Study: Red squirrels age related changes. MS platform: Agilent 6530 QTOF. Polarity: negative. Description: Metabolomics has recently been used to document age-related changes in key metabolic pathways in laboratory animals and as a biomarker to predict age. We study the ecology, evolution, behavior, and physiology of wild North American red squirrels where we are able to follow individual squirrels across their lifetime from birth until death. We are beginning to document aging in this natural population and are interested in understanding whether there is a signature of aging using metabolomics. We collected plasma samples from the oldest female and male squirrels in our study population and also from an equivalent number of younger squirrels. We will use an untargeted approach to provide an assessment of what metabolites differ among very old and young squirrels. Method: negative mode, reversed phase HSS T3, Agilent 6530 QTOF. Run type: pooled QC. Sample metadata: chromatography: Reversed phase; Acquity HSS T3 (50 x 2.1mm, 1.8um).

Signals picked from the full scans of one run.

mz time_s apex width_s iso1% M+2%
502.175 1378 3.1e3 4 43 68
416.145 1378 2.8e3 4 - -
758.454 1378 2.1e3 6 - -
380.172 1378 1.9e3 4 - -
810.428 1378 1.8e3 5 65 71
930.692 1378 1.7e3 3 - -
824.410 1378 1.6e3 3 - -
950.669 1378 1.5e3 3 - -
508.125 1378 1.4e3 3 - -
436.179 1378 1.3e3 4 - -
508.340 1379 4.4e3 4 38 -
153.868 1379 3.6e3 4 - -
748.449 1379 3.3e3 5 58 56
435.184 1379 2.5e3 5 - -
419.148 1379 2.4e3 3 - -
155.865 1379 2.3e3 4 - -
712.453 1379 2.0e3 5 - -
656.402 1379 1.9e3 5 - -
755.524 1379 5.6e3 4 56 -
710.461 1379 3.7e3 6 - -
682.417 1379 1.6e3 4 - -
464.183 1379 1.2e3 10 - -
586.366 1380 6.3e3 4 30 48
693.457 1380 2.1e3 6 - -
446.179 1380 2.1e3 7 - -
696.439 1380 2.0e3 4 - -
697.449 1380 1.6e3 2 - -
636.498 1380 1.3e3 3 - -
703.473 1380 1.3e3 4 - -
399.251 1380 3.1e3 3 - -
740.482 1380 3.1e3 3 - -
469.183 1380 2.7e3 6 29 -
634.426 1380 2.3e3 3 - -
741.474 1380 1.9e3 3 44 -
475.187 1380 1.6e3 6 - -
389.221 1380 1.4e3 2 - -
410.177 1381 6.8e3 4 - -
678.455 1381 5.8e3 4 59 -
479.196 1381 2.2e3 6 - -
531.346 1381 2.0e3 4 - -
495.367 1381 1.7e3 3 - -
585.182 1381 1.5e3 4 61 -
553.192 1381 1.4e3 3 - -
431.182 1381 2.8e3 5 - -
599.189 1381 2.0e3 3 - -
429.180 1382 5.4e3 4 - -
102.945 1382 1.3e3 5 - -
622.410 1382 3.8e3 3 - -
391.463 1382 1.6e3 9 - -
471.160 1382 1.3e3 2 - -
442.203 1383 7.1e3 3 - -
615.536 1383 5.0e3 5 48 -
666.449 1383 3.7e3 3 55 28
353.270 1383 3.6e3 3 - -
398.176 1383 3.3e3 3 - -
315.254 1383 3.0e3 4 - -
407.315 1383 2.3e3 3 - -
641.437 1383 1.8e3 3 - -
432.178 1383 1.7e3 6 - -
370.182 1383 1.6e3 3 - -
569.369 1383 1.5e3 8 - -
390.146 1383 1.3e3 5 - -
337.235 1383 7.1e3 3 18 -
369.174 1383 3.3e3 4 - -
834.548 1383 2.7e3 5 70 -
388.148 1383 2.6e3 3 - -
405.223 1383 2.1e3 3 - -
397.122 1383 1.4e3 3 - -
704.470 1384 4.4e3 3 - -
679.450 1384 2.7e3 4 - -
653.554 1384 4.6e3 3 50 -
343.241 1384 4.2e3 4 33 -
436.191 1384 4.0e3 3 - -
742.486 1384 3.7e3 3 - -
365.225 1384 3.5e3 5 20 37
426.165 1384 3.4e3 3 - -
447.166 1384 3.3e3 4 35 -
494.198 1384 2.3e3 4 - -
717.468 1384 2.2e3 4 - -
716.468 1384 1.8e3 4 - -
718.467 1384 1.8e3 3 71 43
511.225 1384 1.6e3 3 - -
625.199 1384 1.4e3 4 - -
495.192 1384 1.4e3 5 - -
455.197 1385 6.4e3 4 45 49
470.192 1385 2.2e3 4 - -
730.480 1385 1.6e3 3 - -
641.547 1385 1.2e3 3 - -
458.194 1385 1.6e3 3 - -
832.534 1386 5.1e3 5 49 -
397.332 1386 1.7e3 3 - -
900.541 1386 1.4e3 6 58 -
499.373 1386 1.8e3 5 - -
218.956 1386 1.5e3 6 - -
325.271 1386 1.3e3 3 - -
822.507 1386 1.3e3 5 - -
492.353 1387 2.5e3 4 44 -
102.944 1387 1.7e3 4 - -
929.541 1387 1.6e3 19 - -
468.218 1388 3.6e3 5 43 -
192.928 1388 2.3e3 12 - -
363.252 1388 1.8e3 7 28 -
231.931 1388 1.6e3 12 - -
138.895 1388 1.4e3 5 - -
414.168 1388 1.4e3 5 - -
610.409 1388 4.4e3 3 41 -
858.549 1388 3.4e3 5 56 -
424.209 1389 1.6e3 7 - -
297.277 1390 2.1e3 3 - -
165.896 1390 2.0e3 5 - -
159.945 1390 1.4e3 8 - -
459.328 1390 1.3e3 3 - -
121.904 1390 1.7e3 5 - -
162.840 1390 1.5e3 7 - -
875.544 1391 1.3e3 4 82 -
115.954 1391 1.3e3 8 - -
163.898 1391 5.4e3 7 - -
173.928 1391 5.2e3 6 - -
129.936 1391 5.0e3 6 - -
128.950 1391 2.8e3 15 - -
162.838 1391 1.6e3 9 - -
494.366 1391 1.5e3 4 - -
506.235 1391 1.3e3 2 - -
875.554 1391 1.3e3 4 85 -
491.360 1392 7.5e3 4 35 20
501.393 1392 6.6e3 3 35 -
573.453 1392 6.1e3 3 40 -
571.436 1392 5.9e3 3 41 -
593.476 1392 5.5e3 3 38 -
119.908 1392 4.4e3 7 - -
575.465 1392 4.3e3 2 39 -
577.482 1392 4.1e3 2 41 -
215.033 1392 3.1e3 6 - -
481.334 1392 3.0e3 5 41 41
561.420 1392 2.8e3 3 - -
449.318 1392 2.8e3 5 29 -
953.538 1392 2.1e3 63 - -
592.465 1392 2.1e3 2 - -
102.946 1392 1.9e3 5 - -
197.023 1392 1.9e3 6 - -
168.030 1392 1.8e3 4 - -
160.842 1392 1.7e3 6 - -
527.393 1392 1.6e3 3 - -
911.573 1392 1.3e3 5 - -
519.403 1392 1.2e3 3 - -
279.233 1392 7.5e3 3 22 -
573.451 1392 6.5e3 5 38 -
629.554 1392 5.4e3 2 42 -
729.625 1392 5.2e3 3 48 25
179.056 1392 2.7e3 6 - -
445.322 1392 2.5e3 3 - -
161.045 1392 2.1e3 3 - -
624.426 1392 2.0e3 3 - -
740.519 1392 1.7e3 7 53 -
225.061 1392 1.6e3 5 - -
687.576 1392 1.5e3 3 - -
405.297 1392 1.5e3 2 - -
706.474 1392 1.5e3 3 60 -
207.052 1392 1.4e3 5 - -
338.152 1392 1.3e3 3 - -
864.565 1392 1.2e3 24 - -
442.233 1393 2.9e3 5 - -
587.204 1393 2.7e3 6 48 -
693.490 1393 2.7e3 4 - -
463.326 1393 2.6e3 5 32 -
681.493 1393 2.3e3 4 - -
424.224 1393 2.2e3 6 - -
118.925 1393 2.0e3 8 - -
839.472 1393 1.8e3 5 - -
602.205 1393 1.5e3 7 - -
338.158 1393 1.4e3 6 - -
888.562 1393 1.3e3 7 - -
669.461 1393 5.3e3 5 49 53
659.440 1393 4.7e3 4 39 81
684.458 1393 4.2e3 4 60 57
487.227 1393 3.5e3 7 30 -
409.138 1393 3.1e3 5 - -
413.134 1393 2.8e3 3 - -
398.214 1393 2.5e3 4 - -
947.730 1393 1.9e3 4 48 -
131.047 1393 1.9e3 15 - -
913.583 1393 1.5e3 3 72 -
730.623 1393 1.4e3 6 - -
907.727 1394 7.2e3 3 62 59
448.188 1394 4.6e3 4 31 31
725.491 1394 4.4e3 4 - -
659.433 1394 3.4e3 6 54 -
462.169 1394 3.2e3 4 - -
648.470 1394 2.9e3 3 67 -
132.940 1394 2.7e3 12 - -
461.172 1394 2.5e3 3 - -
762.476 1394 1.7e3 3 - -
691.519 1394 1.7e3 3 - -
975.715 1394 1.6e3 4 - -
698.463 1394 1.5e3 5 - -
814.458 1394 1.5e3 3 - -
479.192 1394 1.4e3 6 - -
752.449 1394 1.3e3 3 - -
804.428 1394 1.2e3 3 - -
718.454 1394 1.2e3 3 - -
